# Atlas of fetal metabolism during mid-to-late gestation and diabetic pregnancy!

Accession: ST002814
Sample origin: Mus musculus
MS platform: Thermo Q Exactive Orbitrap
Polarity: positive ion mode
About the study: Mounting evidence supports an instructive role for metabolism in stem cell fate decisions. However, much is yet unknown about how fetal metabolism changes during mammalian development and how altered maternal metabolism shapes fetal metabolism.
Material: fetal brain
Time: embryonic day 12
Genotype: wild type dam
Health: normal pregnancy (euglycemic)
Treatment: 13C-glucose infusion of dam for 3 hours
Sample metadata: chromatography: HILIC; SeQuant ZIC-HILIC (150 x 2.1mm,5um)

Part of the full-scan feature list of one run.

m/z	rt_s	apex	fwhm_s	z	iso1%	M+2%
189.1686	806	6.4e3	20	-	-	-
331.0013	806	6.4e3	63	-	-	-
188.9575	806	6.3e3	257	-	-	-
113.0711	806	6.2e3	291	-	-	-
216.1228	806	5.8e3	112	-	-	-
146.1173	806	5.6e3	308	-	-	-
136.9460	806	5.4e3	278	-	-	-
100.0396	806	4.3e3	24	-	-	-
212.1742	810	5.6e4	24	-	-	-
122.0063	810	3.5e4	314	-	-	-
137.9836	810	3.4e4	352	-	-	-
189.1059	810	3.2e4	17	-	-	-
189.1416	810	2.1e4	20	-	-	-
189.0629	810	2.0e4	27	-	-	-
274.0563	810	1.8e4	287	-	-	-
189.1602	810	1.3e4	27	-	-	-
157.0857	810	6.3e3	311	-	-	-
177.0544	810	6.2e3	305	-	-	-
180.9038	810	5.8e3	135	-	-	-
202.9175	810	4.9e3	44	-	-	-
144.1129	813	2.8e4	27	-	-	-
233.0982	813	7.0e3	17	-	-	-
198.9429	813	6.5e3	140	-	-	-
190.1315	816	5.2e4	27	-	-	-
189.0667	816	3.0e4	20	-	-	-
189.2046	816	2.8e4	24	-	-	-
211.1164	816	2.5e4	27	-	-	-
400.2225	816	1.3e4	24	-	-	-
158.9216	816	8.3e3	104	-	-	-
432.8859	816	8.2e3	267	-	-	-
189.0988	816	8.1e3	24	-	-	-
252.1299	816	5.9e3	20	-	-	-
137.9801	816	4.5e3	27	-	-	-
145.0969	820	6.4e3	331	-	-	-
193.0015	820	5.5e3	125	-	-	-
128.0818	823	4.3e3	49	-	-	-
141.0507	827	4.2e4	338	-	-	-
118.0904	827	4.4e3	28	-	-	-
274.9586	830	7.6e4	28	-	-	-
262.8875	830	6.8e4	28	-	-	-
279.9140	830	4.3e4	25	-	-	-
284.8694	830	3.8e4	28	-	-	-
306.8512	830	1.2e4	32	-	-	-
325.8957	830	1.1e4	28	-	-	-
300.8433	830	7.4e3	21	-	-	-
360.9052	830	6.7e3	21	-	-	-
366.9095	830	6.6e3	21	-	-	-
278.8612	830	6.6e3	18	-	-	-
320.9273	830	5.2e3	25	-	-	-
473.9748	830	5.2e3	14	-	-	-
171.1202	830	4.8e3	209	-	-	-
93.0654	830	3.7e3	21	-	-	-
180.0862	834	6.8e3	304	-	-	-
143.0482	834	6.6e3	281	-	-	-
495.8473	834	5.6e3	18	-	-	-
169.0468	834	5.2e3	206	-	-	-
274.2733	834	4.0e3	14	-	-	-
199.0143	834	3.9e3	35	-	-	-
469.0195	838	6.3e3	21	-	-	-
136.0755	838	5.2e3	63	-	-	-
187.1328	844	4.0e3	28	-	-	-
261.1203	848	3.5e4	315	-	-	-
342.2010	848	8.3e3	150	-	-	-
270.1804	848	6.7e3	254	-	-	-
84.0448	848	4.0e3	50	-	-	-
342.8535	851	3.4e4	28	-	-	-
364.8353	851	2.8e4	28	-	-	-
400.8939	851	1.0e4	18	-	-	-
386.8169	851	9.5e3	28	-	-	-
173.1166	851	6.4e3	305	-	-	-
274.9305	851	5.7e3	113	-	-	-
104.0673	851	4.5e3	77	-	-	-
337.8980	855	1.3e5	25	-	-	-
354.9245	855	9.7e4	28	-	-	-
359.8800	855	3.5e4	28	-	-	-
405.8492	855	7.1e3	21	-	-	-
416.8716	855	5.2e3	21	-	-	-
104.0744	855	4.8e3	25	-	-	-
382.1990	855	4.6e3	25	-	-	-
246.2424	855	4.2e3	25	-	-	-
182.1172	855	4.0e3	25	-	-	-
300.2010	855	3.7e3	25	-	-	-
171.1723	858	7.6e3	28	-	-	-
213.1231	858	4.5e3	46	-	-	-
306.1803	858	4.3e3	35	-	-	-
212.0103	862	4.1e4	21	-	-	-
104.0991	862	8.9e3	189	-	-	-
118.0905	862	4.8e3	53	-	-	-
154.0860	862	4.3e3	109	-	-	-
150.0264	862	4.0e3	18	-	-	-
279.0925	865	5.0e3	57	-	-	-
245.1489	865	4.7e3	38	-	-	-
194.0979	865	4.3e3	21	-	-	-
144.1381	865	3.9e3	32	-	-	-
156.1381	865	3.9e3	35	-	-	-
334.9602	865	3.8e3	21	-	-	-
212.1264	869	4.3e4	28	-	-	-
268.1031	869	4.5e3	53	-	-	-
200.2007	873	5.3e3	95	-	-	-
196.1176	873	4.5e3	46	-	-	-
212.0595	876	4.8e4	35	-	-	-
104.0593	876	5.8e3	151	-	-	-
118.0820	876	4.9e3	271	-	-	-
340.0279	876	4.9e3	50	-	-	-
321.9123	876	4.4e3	28	-	-	-
81.0452	876	4.3e3	64	-	-	-
262.1236	876	4.1e3	78	-	-	-
212.0135	880	6.3e4	24	1	7	-
252.0482	880	5.2e3	247	-	-	-
480.8590	883	4.0e3	14	-	-	-
193.0945	887	5.5e4	275	-	-	-
434.8910	887	2.3e4	21	-	-	-
277.0942	887	9.6e3	237	-	-	-
497.8865	887	8.5e3	18	-	-	-
417.8643	887	8.3e3	21	-	-	-
118.1001	887	6.9e3	133	-	-	-
439.8466	887	6.3e3	18	-	-	-
185.1535	887	4.7e3	21	-	-	-
104.0745	887	4.6e3	81	-	-	-
91.0541	887	4.3e3	102	-	-	-
212.0744	890	1.4e4	73	-	-	-
83.0608	890	5.1e3	28	-	-	-
226.1794	890	4.5e3	113	-	-	-
212.0496	894	1.1e4	35	-	-	-
150.0759	894	5.4e3	204	-	-	-
118.0725	897	6.2e3	154	-	-	-
178.9027	897	4.5e3	49	-	-	-
290.9048	897	4.5e3	102	-	-	-
251.0540	897	4.5e3	46	-	-	-
137.9801	897	4.5e3	67	-	-	-
147.1683	897	4.2e3	88	-	-	-
288.2525	901	4.1e3	53	-	-	-
331.0014	901	3.8e3	35	-	-	-
335.1567	904	5.5e3	215	-	-	-
268.1899	904	4.6e3	43	-	-	-
183.0976	904	4.6e3	92	-	-	-
340.0279	904	4.4e3	32	-	-	-
355.9443	904	4.1e3	21	-	-	-
153.0907	908	5.2e3	240	-	-	-
197.0086	911	9.7e3	264	-	-	-
194.0978	911	5.5e3	73	-	-	-
354.0350	911	4.5e3	32	-	-	-
187.9446	911	3.6e3	39	-	-	-
212.0532	915	1.5e4	88	-	-	-
201.1122	915	7.5e3	308	-	-	-
121.9731	915	5.3e3	116	-	-	-
198.0165	915	5.0e3	128	-	-	-
179.0102	915	4.0e3	67	-	-	-
212.0907	919	1.2e5	25	-	-	-
212.0110	919	5.3e4	32	-	-	-
212.1740	919	4.7e4	50	-	-	-
171.9926	919	5.4e3	25	-	-	-
104.0673	919	3.9e3	25	-	-	-
216.1592	922	4.8e3	49	-	-	-
136.0755	922	4.8e3	180	-	-	-
156.1381	922	4.3e3	18	-	-	-
427.9310	922	4.1e3	57	-	-	-
150.0265	922	3.9e3	67	-	-	-
84.0449	922	3.8e3	60	-	-	-
212.0626	926	5.0e4	53	-	-	-
212.1253	926	3.6e4	45	-	-	-
153.0504	926	5.2e3	108	-	-	-
172.1693	926	4.3e3	45	-	-	-
709.9333	926	4.0e3	18	-	-	-
286.2006	926	3.4e3	28	-	-	-
169.0856	929	4.6e3	155	-	-	-
356.0049	929	4.6e3	91	-	-	-
129.0910	929	4.2e3	25	-	-	-
212.1144	933	1.2e4	38	-	-	-
227.1382	933	4.1e3	24	-	-	-
124.0038	937	4.8e3	265	-	-	-
202.9175	937	4.7e3	99	-	-	-
177.0856	937	4.1e3	31	-	-	-
289.9332	937	4.1e3	52	-	-	-
104.0823	940	6.9e3	140	-	-	-
240.0475	943	8.8e3	251	-	-	-
251.0539	943	4.9e3	90	-	-	-
271.2260	943	4.6e3	230	-	-	-
375.9018	943	4.0e3	21	-	-	-
213.1230	947	4.4e3	52	-	-	-
200.2008	947	4.3e3	21	-	-	-
353.2061	947	3.7e3	31	-	-	-
212.1277	950	5.2e4	66	1	7	-
275.9775	950	8.0e3	216	-	-	-
453.9016	950	8.0e3	178	-	-	-
118.1003	950	6.5e3	52	-	-	-
171.1721	950	6.2e3	73	-	-	-
223.9795	950	5.8e3	171	-	-	-
120.1019	953	6.9e3	212	-	-	-
226.1071	953	4.6e3	118	-	-	-
199.0141	953	4.5e3	107	-	-	-
445.0541	957	4.1e3	55	-	-	-
185.1535	960	4.4e3	80	-	-	-
100.0396	960	3.8e3	31	-	-	-
251.9775	964	2.4e4	230	-	-	-
221.0165	964	1.2e4	303	-	-	-
290.0338	964	1.1e4	291	-	-	-
256.9827	964	9.8e3	191	-	-	-
294.0244	964	9.2e3	188	-	-	-
112.0507	964	5.5e3	113	-	-	-
541.0420	964	5.3e3	101	-	-	-
179.0102	964	4.3e3	24	-	-	-
128.0818	964	4.1e3	28	-	-	-
373.9441	967	1.8e4	213	-	-	-
280.9831	967	1.0e4	274	-	-	-
462.8816	967	4.6e3	38	-	-	-
390.8761	967	4.5e3	97	-	-	-
415.9148	967	4.5e3	72	-	-	-
335.9440	967	4.5e3	48	-	-	-
239.1484	967	4.2e3	35	-	-	-
262.1238	967	3.8e3	31	-	-	-
454.8681	971	6.6e3	254	-	-	-
352.9364	971	6.1e3	177	-	-	-
147.1683	971	4.5e3	45	-	-	-
161.0918	971	4.4e3	38	-	-	-
268.1899	971	4.0e3	31	-	-	-
355.9446	971	3.9e3	62	-	-	-
212.0563	974	2.1e4	31	-	-	-
277.9568	974	1.2e4	202	-	-	-
260.9970	974	5.0e3	142	-	-	-
123.0071	974	4.9e3	130	-	-	-
83.0608	974	3.7e3	38	-	-	-
212.0595	978	5.7e4	55	-	-	-
212.0748	978	1.2e4	114	-	-	-
311.9440	978	9.5e3	213	-	-	-
352.9705	978	8.1e3	213	-	-	-
196.1175	978	4.8e3	24	-	-	-
216.1227	978	4.7e3	145	-	-	-
183.0976	978	4.5e3	135	-	-	-
144.1381	978	4.4e3	69	-	-	-
129.0909	978	4.4e3	42	-	-	-
367.9103	978	4.3e3	48	-	-	-
471.8821	978	4.3e3	100	-	-	-
384.2198	978	4.1e3	97	-	-	-
192.1592	978	4.1e3	35	-	-	-
346.9810	981	3.7e4	191	1	18	12
209.0686	981	3.4e4	247	-	-	-
212.1322	981	2.4e4	31	-	-	-
257.1520	981	2.4e4	118	-	-	-
233.9672	981	1.6e4	188	-	-	-
452.8797	981	1.6e4	209	-	-	-
212.1372	981	1.5e4	254	-	-	-
212.1205	981	6.7e3	28	-	-	-
331.9434	981	5.6e3	164	-	-	-
394.9671	981	4.3e3	34	-	-	-
376.9363	981	3.7e3	38	-	-	-
370.9810	984	1.8e4	250	-	-	-
212.1161	984	1.3e4	52	-	-	-
269.0038	984	1.3e4	188	-	-	-
212.0698	984	1.1e4	52	-	-	-
239.9636	984	7.6e3	271	-	-	-
171.9926	984	6.7e3	21	-	-	-
334.9602	984	5.2e3	125	-	-	-
300.1940	984	4.3e3	86	-	-	-
340.0404	984	4.2e3	24	-	-	-
215.1570	984	4.1e3	65	-	-	-
156.9903	988	8.1e3	254	-	-	-
180.0025	988	6.7e3	138	-	-	-
434.8665	988	4.7e3	72	-	-	-
172.1693	988	4.6e3	79	-	-	-
268.1033	988	4.5e3	45	-	-	-
205.1180	988	4.0e3	59	-	-	-
212.0118	992	6.6e4	55	1	7	-
212.1790	992	3.3e4	31	-	-	-
155.9899	992	5.8e3	177	-	-	-
437.9237	995	8.6e3	192	-	-	-
258.1189	995	7.2e3	52	-	-	-
352.9199	995	4.7e3	69	-	-	-
245.1490	995	3.5e3	17	-	-	-
300.9220	998	1.2e4	187	-	-	-
403.9367	998	8.5e3	199	-	-	-
199.9796	998	6.8e3	195	-	-	-
337.9398	998	6.1e3	191	-	-	-
212.0906	1002	1.1e5	21	-	-	-
197.0166	1002	7.4e4	241	-	-	-
250.9936	1002	3.2e4	223	-	-	-
437.8979	1002	7.0e3	194	-	-	-
198.0007	1005	3.6e4	247	-	-	-
378.8995	1005	2.2e4	219	-	-	-
174.0007	1005	1.9e4	215	-	-	-
202.0682	1005	1.2e4	278	-	-	-
545.9976	1005	9.0e3	188	-	-	-
247.9823	1005	8.1e3	202	-	-	-
257.9668	1005	7.8e3	213	-	-	-
216.1592	1005	5.0e3	79	-	-	-
154.0860	1005	3.7e3	45	-	-	-
143.0394	1009	1.7e5	267	1	4	-
351.9364	1009	4.1e4	209	-	-	-
297.9593	1009	3.5e4	247	-	-	-
274.9933	1009	3.2e4	205	-	-	-
375.9361	1009	2.5e4	227	-	-	-
538.8382	1009	7.5e3	163	-	-	-
450.0093	1009	6.3e3	180	-	-	-
171.1717	1009	5.8e3	82	-	-	-
316.9903	1009	5.3e3	152	-	-	-
419.9140	1009	5.1e3	142	-	-	-
175.1075	1009	4.5e3	38	-	-	-
249.1956	1009	4.4e3	52	-	-	-
445.0543	1009	4.3e3	24	-	-	-
112.0759	1009	4.0e3	66	-	-	-
286.2005	1009	4.0e3	38	-	-	-
212.1760	1012	5.8e4	86	-	-	-
216.0476	1012	1.1e4	215	-	-	-
127.0753	1012	4.9e3	223	-	-	-
298.9590	1012	4.4e3	41	-	-	-
179.0102	1012	4.3e3	55	-	-	-
164.1279	1012	4.1e3	17	-	-	-
138.0660	1015	4.0e3	24	-	-	-
84.0449	1019	4.3e3	55	-	-	-
257.1498	1022	2.1e4	117	-	-	-
217.0816	1022	8.5e3	331	-	-	-
536.8616	1022	6.5e3	191	-	-	-
156.0024	1022	6.5e3	162	-	-	-
325.9597	1022	5.6e3	138	-	-	-
356.0050	1022	4.7e3	93	-	-	-
268.1899	1022	4.4e3	38	-	-	-
213.1230	1022	4.2e3	51	-	-	-
203.9931	1022	4.1e3	93	-	-	-
360.9016	1022	4.1e3	48	-	-	-
212.0712	1026	1.0e4	48	-	-	-
222.9651	1026	6.1e3	45	-	-	-
245.0194	1026	5.5e3	163	-	-	-
223.9858	1026	5.4e3	174	-	-	-
259.9624	1026	4.7e3	27	-	-	-
150.0264	1026	4.1e3	58	-	-	-
213.1800	1026	4.0e3	55	-	-	-
104.0823	1026	3.6e3	45	-	-	-
274.9432	1029	1.6e4	215	-	-	-
120.0236	1029	1.3e4	211	-	-	-
90.1111	1029	9.4e3	277	-	-	-
102.0132	1029	8.0e3	218	-	-	-
104.0594	1029	4.7e3	34	-	-	-
161.0498	1029	4.4e3	28	-	-	-
379.8984	1029	4.0e3	17	-	-	-
103.0869	1029	4.0e3	35	-	-	-
116.1071	1029	3.8e3	24	-	-	-
273.9593	1032	5.1e4	208	-	-	-
173.0167	1032	1.8e4	198	-	-	-
321.9122	1032	5.1e3	159	-	-	-
82.0142	1032	5.0e3	80	-	-	-
304.9360	1032	4.3e3	58	-	-	-
219.9825	1036	3.2e4	201	-	-	-
257.1521	1036	1.8e4	38	-	-	-
199.9957	1036	1.2e4	187	-	-	-
196.9666	1036	8.5e3	173	-	-	-
212.1204	1036	8.2e3	51	-	-	-
168.0435	1040	7.7e3	207	-	-	-
340.0278	1040	5.1e3	51	-	-	-
268.1032	1040	5.0e3	59	-	-	-
129.0909	1040	4.8e3	31	-	-	-
118.0907	1040	4.7e3	127	-	-	-
251.0539	1040	4.2e3	41	-	-	-
374.9024	1043	2.9e4	205	1	15	-
96.9576	1043	1.0e4	301	-	-	-
178.9683	1043	9.6e3	107	-	-	-
215.9730	1043	8.1e3	173	-	-	-
438.8394	1043	7.6e3	173	-	-	-
118.0725	1043	7.2e3	92	-	-	-
462.8816	1043	4.9e3	55	-	-	-
143.0701	1043	4.5e3	131	-	-	-
138.0703	1043	4.1e3	62	-	-	-
331.0012	1043	4.1e3	27	-	-	-
180.9037	1043	3.7e3	24	-	-	-
195.9825	1046	2.7e4	184	-	-	-
418.8920	1046	2.7e4	205	-	-	-
136.9496	1046	1.6e4	176	-	-	-
161.9985	1046	5.5e3	205	-	-	-
261.9454	1046	5.5e3	195	-	-	-
522.8222	1046	3.9e3	24	-	-	-
177.0856	1046	3.8e3	24	-	-	-
221.0737	1046	3.7e3	21	-	-	-
212.0612	1050	5.4e4	75	1	8	-
126.0525	1050	1.4e4	89	-	-	-
95.0399	1050	5.4e3	165	-	-	-
296.9253	1053	2.9e4	117	-	-	-
458.8847	1053	7.5e3	100	-	-	-
171.0883	1053	5.3e3	65	-	-	-
260.9113	1053	4.8e3	31	-	-	-
340.9148	1057	2.2e4	93	-	-	-
146.9253	1057	6.5e3	38	-	-	-
212.0661	1057	6.3e3	24	-	-	-
121.9731	1057	5.6e3	114	-	-	-
258.9282	1057	3.7e3	28	-	-	-
212.0583	1060	3.6e4	11	-	-	-
203.9554	1060	3.0e4	291	-	-	-
378.8737	1060	1.0e4	65	-	-	-
212.0720	1060	9.6e3	28	-	-	-
218.8950	1060	8.3e3	86	-	-	-
122.9698	1060	5.7e3	215	-	-	-
284.8663	1060	4.7e3	28	-	-	-
162.9288	1064	3.3e4	225	-	-	-
212.1734	1064	3.2e4	38	-	-	-
422.8633	1064	1.3e4	83	-	-	-
212.1376	1064	1.1e4	82	-	-	-
384.9044	1064	9.6e3	72	-	-	-
212.0498	1064	7.4e3	17	-	-	-
462.8567	1064	6.9e3	45	-	-	-
278.9272	1064	6.3e3	52	-	-	-
222.9459	1064	6.2e3	184	-	-	-
544.8031	1064	5.5e3	14	-	-	-
